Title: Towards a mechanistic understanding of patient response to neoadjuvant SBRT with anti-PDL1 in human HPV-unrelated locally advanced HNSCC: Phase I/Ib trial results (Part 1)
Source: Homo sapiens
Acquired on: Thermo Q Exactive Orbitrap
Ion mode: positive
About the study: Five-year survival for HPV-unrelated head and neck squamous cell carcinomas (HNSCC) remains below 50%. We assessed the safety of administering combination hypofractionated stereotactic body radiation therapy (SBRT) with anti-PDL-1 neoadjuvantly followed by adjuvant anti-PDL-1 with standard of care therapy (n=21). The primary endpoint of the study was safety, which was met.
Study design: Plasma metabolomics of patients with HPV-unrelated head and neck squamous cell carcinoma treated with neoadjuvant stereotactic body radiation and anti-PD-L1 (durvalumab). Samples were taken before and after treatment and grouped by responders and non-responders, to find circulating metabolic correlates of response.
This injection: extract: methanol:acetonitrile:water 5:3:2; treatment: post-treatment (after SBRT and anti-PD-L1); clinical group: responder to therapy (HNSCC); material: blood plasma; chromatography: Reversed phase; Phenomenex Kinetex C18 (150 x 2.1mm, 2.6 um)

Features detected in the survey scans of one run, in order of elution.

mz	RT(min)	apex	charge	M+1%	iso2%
152.045	3.70	4.9e4	-	-	-
113.060	3.70	4.6e4	-	-	-
667.176	3.70	4.3e4	-	-	-
83.081	3.70	4.3e4	-	-	-
155.069	3.70	4.1e4	-	-	-
122.084	3.70	4.0e4	-	-	-
86.037	3.70	3.5e4	-	-	-
161.078	3.70	3.3e4	-	-	-
104.071	3.70	3.3e4	-	-	-
124.059	3.70	3.2e4	-	-	-
197.103	3.70	3.4e5	-	-	-
114.075	3.70	3.0e5	-	-	-
118.050	3.70	2.5e5	-	-	-
97.053	3.70	7.4e4	-	-	-
69.054	3.70	4.9e4	-	-	-
124.063	3.70	4.6e4	-	-	-
118.065	3.70	4.5e4	-	-	-
85.053	3.70	3.1e4	-	-	-
154.086	3.70	2.5e4	-	-	-
176.082	3.70	2.5e4	-	-	-
297.242	3.70	2.4e4	-	-	-
521.136	3.70	2.4e4	-	-	-
110.084	3.71	6.4e4	-	-	-
138.995	3.71	5.4e4	-	-	-
136.083	3.71	4.5e4	-	-	-
112.076	3.71	3.4e4	-	-	-
83.074	3.71	2.9e4	-	-	-
224.012	3.71	3.7e4	-	-	-
213.983	3.71	2.9e4	-	-	-
271.227	3.71	2.2e4	-	-	-
150.078	3.71	2.0e4	-	-	-
322.077	3.71	1.9e4	-	-	-
136.070	3.72	2.3e4	-	-	-
595.156	3.72	2.2e4	-	-	-
130.098	3.72	1.7e4	-	-	-
199.180	3.72	1.6e4	-	-	-
89.507	3.72	5.9e4	-	-	-
113.060	3.72	3.9e4	-	-	-
181.145	3.73	1.7e4	-	-	-
170.096	3.73	1.5e4	-	-	-
118.070	3.74	1.6e4	-	-	-
110.522	3.74	7.1e4	-	-	-
780.552	3.76	3.3e5	1	42	-
89.069	3.76	2.9e5	1	5	-
80.949	3.76	1.9e5	-	-	-
82.946	3.76	7.1e4	-	-	-
338.341	3.76	4.8e4	-	-	-
828.553	3.76	3.9e4	-	-	-
108.081	3.76	3.9e4	-	-	-
830.566	3.76	3.3e4	-	-	-
797.587	3.76	3.0e4	-	-	-
838.509	3.76	3.0e4	-	-	-
121.975	3.76	3.0e4	-	-	-
96.922	3.76	2.9e4	-	-	-
236.998	3.76	2.5e4	-	-	-
173.079	3.76	2.1e4	-	-	-
88.068	3.76	1.8e4	-	-	-
216.923	3.77	8.7e4	-	-	-
132.003	3.77	5.0e4	-	-	-
218.920	3.77	2.8e4	-	-	-
90.977	3.78	3.5e5	-	-	-
226.952	3.78	2.1e5	-	-	-
158.964	3.78	1.3e5	-	-	-
88.113	3.78	8.8e4	-	-	-
103.956	3.78	6.2e4	-	-	-
247.167	3.78	5.3e4	-	-	-
100.113	3.78	5.0e4	-	-	-
105.954	3.78	4.7e4	-	-	-
796.525	3.78	4.0e4	-	-	-
118.123	3.78	3.2e4	-	-	-
130.159	3.79	1.3e5	-	-	-
140.996	3.79	3.8e5	-	-	-
182.022	3.79	3.6e5	-	-	-
224.988	3.79	3.5e5	-	-	-
354.932	3.79	3.2e5	-	-	-
810.599	3.79	2.7e5	1	48	-
478.293	3.79	2.6e5	1	36	-
181.988	3.79	2.5e5	-	-	-
134.530	3.79	2.4e5	-	-	-
69.995	3.79	2.3e5	-	-	-
200.996	3.79	2.2e5	-	-	-
478.329	3.79	2.1e5	-	-	-
188.979	3.79	2.1e5	-	-	-
410.762	3.79	2.0e5	2	58	-
142.991	3.79	1.9e5	-	-	-
182.962	3.79	1.9e5	-	-	-
165.991	3.79	1.9e5	-	-	-
192.062	3.79	1.9e5	-	-	-
420.764	3.79	1.7e5	-	-	-
221.994	3.79	1.6e5	-	-	-
412.777	3.79	1.6e5	2	50	-
411.769	3.79	1.5e5	-	-	-
128.951	3.79	1.2e5	-	-	-
173.067	3.79	9.8e4	-	-	-
153.033	3.79	9.5e4	-	-	-
383.789	3.79	9.4e4	-	-	-
202.509	3.79	8.3e4	-	-	-
169.046	3.79	7.7e4	-	-	-
794.605	3.79	7.7e4	-	-	-
182.033	3.79	7.4e4	-	-	-
74.531	3.79	7.1e4	-	-	-
115.059	3.79	6.8e4	-	-	-
198.011	3.79	6.4e4	-	-	-
104.031	3.80	3.7e5	-	-	-
217.979	3.80	3.5e5	-	-	-
180.044	3.80	3.4e5	-	-	-
91.007	3.80	3.1e5	-	-	-
98.962	3.80	3.1e5	-	-	-
143.981	3.80	3.1e5	-	-	-
289.631	3.80	2.9e5	-	-	-
89.009	3.80	2.6e5	-	-	-
140.986	3.80	2.2e5	-	-	-
391.778	3.80	2.1e5	2	46	-
132.032	3.80	2.1e5	-	-	-
732.554	3.80	2.1e5	1	47	-
208.015	3.80	2.0e5	-	-	-
120.026	3.80	2.0e5	-	-	-
418.748	3.80	1.9e5	2	64	-
133.993	3.80	1.6e5	-	-	-
117.028	3.80	1.5e5	-	-	-
199.015	3.80	1.5e5	-	-	-
219.976	3.80	1.4e5	-	-	-
768.589	3.80	1.4e5	-	-	-
125.038	3.80	1.4e5	-	-	-
143.959	3.80	1.4e5	-	-	-
100.012	3.80	1.2e5	-	-	-
203.022	3.80	1.2e5	-	-	-
408.258	3.80	1.2e5	-	-	-
401.762	3.80	1.1e5	-	-	-
100.957	3.80	1.0e5	-	-	-
99.532	3.80	1.0e5	-	-	-
211.011	3.80	9.7e4	-	-	-
142.984	3.80	9.1e4	-	-	-
216.981	3.80	8.6e4	-	-	-
125.972	3.80	6.8e4	-	-	-
102.533	3.80	2.6e5	-	-	-
124.544	3.80	2.3e5	-	-	-
123.046	3.80	1.9e5	-	-	-
675.543	3.80	1.9e5	1	50	-
87.510	3.80	1.7e5	-	-	-
82.023	3.80	1.7e5	-	-	-
82.066	3.80	1.6e5	-	-	-
108.523	3.80	1.5e5	-	-	-
92.504	3.80	1.4e5	-	-	-
131.024	3.80	1.4e5	-	-	-
689.559	3.80	1.4e5	-	-	-
811.668	3.80	1.2e5	-	-	-
813.684	3.80	1.2e5	-	-	-
112.517	3.80	1.1e5	-	-	-
108.525	3.80	9.9e4	-	-	-
129.525	3.80	9.4e4	-	-	-
510.356	3.80	7.8e4	-	-	-
138.055	3.81	3.6e5	-	-	-
701.559	3.81	3.3e5	1	40	-
756.553	3.81	2.6e5	-	-	-
729.590	3.81	1.6e5	-	-	-
207.501	3.81	1.1e5	-	-	-
785.651	3.81	1.6e5	-	-	-
804.550	3.81	1.4e5	-	-	-
125.000	3.81	1.1e5	-	-	-
725.557	3.81	1.1e5	-	-	-
156.077	3.81	7.0e4	-	-	-
400.764	3.82	3.6e5	-	-	-
237.020	3.82	2.8e5	-	-	-
124.957	3.82	2.5e5	-	-	-
542.322	3.82	2.5e5	-	-	-
280.149	3.82	2.0e5	-	-	-
352.291	3.82	2.0e5	-	-	-
468.308	3.82	1.8e5	-	-	-
545.342	3.82	1.6e5	-	-	-
191.014	3.82	1.5e5	-	-	-
546.355	3.82	1.5e5	-	-	-
208.021	3.82	1.1e5	-	-	-
178.949	3.82	1.1e5	-	-	-
329.270	3.82	9.1e4	-	-	-
342.278	3.83	1.6e5	-	-	-
776.607	3.83	1.0e5	-	-	-
131.022	3.83	1.4e5	-	-	-
140.021	3.83	9.8e4	-	-	-
399.764	3.84	3.8e5	2	54	-
168.999	3.84	2.7e5	-	-	-
407.249	3.84	2.6e5	-	-	-
90.009	3.84	2.6e5	-	-	-
407.757	3.84	2.6e5	-	-	-
482.324	3.84	2.5e5	-	-	-
310.154	3.84	2.2e5	2	33	-
115.016	3.84	2.0e5	-	-	-
401.266	3.84	1.7e5	-	-	-
176.953	3.84	1.7e5	-	-	-
99.014	3.84	1.5e5	-	-	-
137.038	3.84	1.4e5	-	-	-
166.004	3.84	1.3e5	-	-	-
95.061	3.84	1.1e5	-	-	-
502.293	3.84	1.1e5	-	-	-
202.509	3.84	1.1e5	-	-	-
419.756	3.84	1.1e5	-	-	-
570.355	3.84	9.5e4	-	-	-
108.962	3.84	8.7e4	-	-	-
171.960	3.84	6.8e4	-	-	-
518.323	3.84	6.4e4	-	-	-
112.518	3.84	2.8e5	-	-	-
165.983	3.84	2.4e5	-	-	-
280.655	3.84	2.0e5	-	-	-
157.989	3.84	2.0e5	-	-	-
125.530	3.84	1.9e5	-	-	-
110.009	3.84	1.8e5	-	-	-
200.013	3.84	1.8e5	-	-	-
192.022	3.84	1.7e5	-	-	-
289.641	3.84	1.5e5	-	-	-
190.979	3.84	1.5e5	-	-	-
150.988	3.84	1.4e5	-	-	-
301.168	3.84	1.3e5	-	-	-
98.014	3.84	1.2e5	-	-	-
380.256	3.84	1.1e5	-	-	-
195.020	3.84	1.0e5	-	-	-
331.675	3.84	9.5e4	-	-	-
118.028	3.84	7.8e4	-	-	-
309.154	3.85	9.5e4	-	-	-
193.999	3.85	9.1e4	-	-	-
225.987	3.85	7.3e4	-	-	-
342.015	3.85	1.4e5	-	-	-
185.989	3.85	9.4e4	-	-	-
271.658	3.85	6.4e4	-	-	-
171.076	3.86	8.0e4	-	-	-
568.340	3.86	1.5e5	-	-	-
100.113	3.86	6.4e4	-	-	-
162.984	3.86	5.9e4	-	-	-
152.036	3.86	5.1e4	-	-	-
150.996	3.87	3.0e5	-	-	-
80.050	3.87	2.5e5	-	-	-
160.984	3.87	2.0e5	-	-	-
656.226	3.87	1.5e5	-	-	-
177.087	3.87	1.1e5	-	-	-
124.042	3.87	9.9e4	-	-	-
371.327	3.87	8.6e4	-	-	-
111.092	3.87	7.7e4	-	-	-
141.952	3.87	7.4e4	-	-	-
113.519	3.87	7.0e4	-	-	-
103.039	3.87	5.8e4	-	-	-
370.355	3.87	1.6e5	-	-	-
112.967	3.87	1.3e5	-	-	-
659.834	3.87	9.1e4	-	-	-
140.011	3.89	1.2e5	-	-	-
110.072	3.89	6.3e4	-	-	-
168.066	3.89	4.5e4	-	-	-
119.014	3.89	2.1e5	-	-	-
283.631	3.89	1.0e5	-	-	-
310.664	3.89	8.8e4	-	-	-
192.062	3.89	8.5e4	-	-	-
421.265	3.89	8.5e4	-	-	-
330.675	3.89	7.4e4	-	-	-
207.502	3.89	7.0e4	-	-	-
143.011	3.89	6.6e4	-	-	-
658.224	3.89	6.2e4	-	-	-
165.068	3.89	6.2e4	-	-	-
124.051	3.89	5.6e4	-	-	-
142.987	3.89	5.5e4	-	-	-
111.537	3.89	4.8e4	-	-	-
239.118	3.90	5.2e4	-	-	-
297.242	3.90	5.0e4	-	-	-
296.146	3.90	1.7e5	-	-	-
233.138	3.91	1.7e5	-	-	-
82.639	3.91	7.2e4	-	-	-
140.071	3.91	6.2e4	-	-	-
84.961	3.91	4.8e4	-	-	-
310.162	3.92	2.6e5	-	-	-
192.976	3.92	9.4e4	-	-	-
88.113	3.92	5.8e4	-	-	-
141.066	3.92	4.2e4	-	-	-
90.006	3.92	2.7e5	-	-	-
91.009	3.92	1.7e5	-	-	-
67.997	3.92	1.2e5	-	-	-
89.004	3.92	1.1e5	-	-	-
378.242	3.92	9.6e4	-	-	-
112.040	3.92	5.4e4	-	-	-
119.523	3.93	2.9e5	-	-	-
234.957	3.93	2.1e5	-	-	-
98.985	3.93	2.0e5	-	-	-
109.377	3.93	1.4e5	-	-	-
122.964	3.93	1.3e5	-	-	-
183.982	3.93	1.2e5	-	-	-
310.855	3.93	1.0e5	-	-	-
347.012	3.93	1.0e5	-	-	-
159.990	3.93	8.6e4	-	-	-
207.502	3.93	8.0e4	-	-	-
240.181	3.93	7.8e4	-	-	-
103.032	3.93	7.8e4	-	-	-
186.076	3.93	7.6e4	-	-	-
182.033	3.93	7.0e4	-	-	-
149.071	3.93	6.4e4	-	-	-
142.959	3.93	5.7e4	-	-	-
100.933	3.93	5.2e4	-	-	-
211.988	3.93	3.7e5	-	-	-
318.887	3.93	3.7e5	-	-	-
201.991	3.93	1.8e5	-	-	-
102.067	3.93	1.8e5	-	-	-
308.858	3.93	1.7e5	-	-	-
129.536	3.93	1.6e5	-	-	-
173.957	3.93	1.6e5	-	-	-
128.107	3.93	1.5e5	-	-	-
179.014	3.93	1.1e5	-	-	-
146.118	3.93	9.6e4	-	-	-
161.495	3.93	8.0e4	-	-	-
139.996	3.93	7.0e4	-	-	-
239.011	3.93	6.7e4	-	-	-
169.977	3.94	3.2e5	-	-	-
96.962	3.94	3.0e5	-	-	-
268.104	3.94	2.1e5	-	-	-
282.910	3.94	2.0e5	-	-	-
287.889	3.94	1.8e5	-	-	-
196.993	3.94	1.6e5	-	-	-
222.016	3.94	1.6e5	-	-	-
190.967	3.94	1.4e5	-	-	-
320.884	3.94	1.4e5	-	-	-
157.006	3.94	1.2e5	-	-	-
657.226	3.94	9.7e4	-	-	-
241.002	3.94	9.2e4	-	-	-
331.915	3.94	8.7e4	-	-	-
135.992	3.94	8.7e4	-	-	-
312.943	3.94	8.2e4	-	-	-
186.131	3.94	5.7e4	-	-	-
173.954	3.94	5.5e4	-	-	-
231.994	3.94	5.5e4	-	-	-
122.097	3.94	5.4e4	-	-	-
204.087	3.94	5.1e4	-	-	-
182.081	3.94	4.6e4	-	-	-
287.980	3.95	3.7e5	-	-	-
99.013	3.95	3.2e5	-	-	-
131.035	3.95	2.7e5	-	-	-
582.207	3.95	2.6e5	1	41	31
114.965	3.95	2.5e5	-	-	-
119.026	3.95	2.4e5	-	-	-
117.960	3.95	2.0e5	-	-	-
69.046	3.95	2.0e5	-	-	-
175.492	3.95	1.8e5	-	-	-
133.927	3.95	1.7e5	-	-	-
227.011	3.95	1.6e5	-	-	-
329.007	3.95	1.4e5	-	-	-
217.105	3.95	1.2e5	-	-	-
138.495	3.95	1.1e5	-	-	-
247.943	3.95	1.0e5	-	-	-
128.514	3.95	8.9e4	-	-	-
96.515	3.95	7.7e4	-	-	-
174.999	3.95	7.7e4	-	-	-
203.022	3.95	7.4e4	-	-	-
87.005	3.95	6.8e4	-	-	-
117.530	3.95	5.6e4	-	-	-
106.050	3.95	5.5e4	-	-	-
194.975	3.95	4.7e4	-	-	-
183.986	3.95	3.5e5	-	-	-
137.000	3.95	1.7e5	-	-	-
69.496	3.95	1.1e5	-	-	-
175.957	3.95	8.4e4	-	-	-
658.223	3.95	7.9e4	-	-	-
200.033	3.95	6.9e4	-	-	-
69.495	3.95	6.5e4	-	-	-
341.924	3.95	6.0e4	-	-	-
224.996	3.96	5.7e4	-	-	-
72.938	3.96	3.6e5	-	-	-
193.504	3.96	1.5e5	-	-	-
109.989	3.96	1.4e5	-	-	-
486.960	3.96	8.9e4	-	-	-
481.982	3.96	8.5e4	-	-	-
197.001	3.96	8.4e4	-	-	-
242.022	3.96	8.3e4	-	-	-
269.211	3.96	6.3e4	-	-	-
197.992	3.96	6.0e4	-	-	-
339.856	3.96	5.2e4	-	-	-
131.032	3.96	4.7e4	-	-	-
169.006	3.97	1.0e5	-	-	-
156.077	3.97	7.7e4	-	-	-
153.915	3.97	7.2e4	-	-	-
225.991	3.97	4.0e4	-	-	-
139.963	3.97	1.5e5	-	-	-
216.983	3.97	1.3e5	-	-	-
169.002	3.97	1.1e5	-	-	-
313.929	3.97	1.1e5	-	-	-
170.985	3.97	9.4e4	-	-	-
70.014	3.97	7.3e4	-	-	-
197.013	3.97	6.6e4	-	-	-
229.012	3.97	6.6e4	-	-	-
129.935	3.97	6.2e4	-	-	-
112.957	3.97	4.9e4	-	-	-
277.860	3.97	4.0e4	-	-	-
118.028	3.98	7.7e4	-	-	-
125.964	3.98	6.9e4	-	-	-
181.026	3.99	4.0e4	-	-	-
89.012	3.99	7.4e4	-	-	-
135.531	3.99	5.6e4	-	-	-
94.546	4.00	2.9e5	-	-	-
193.989	4.00	2.1e5	-	-	-
212.012	4.00	1.1e5	-	-	-
153.011	4.00	8.1e4	-	-	-
296.038	4.00	7.1e4	-	-	-
538.164	4.00	7.0e4	-	-	-
140.071	4.00	6.6e4	-	-	-
103.032	4.00	6.6e4	-	-	-
137.965	4.00	5.0e4	-	-	-
154.967	4.01	1.7e5	-	-	-
100.051	4.01	1.1e5	-	-	-
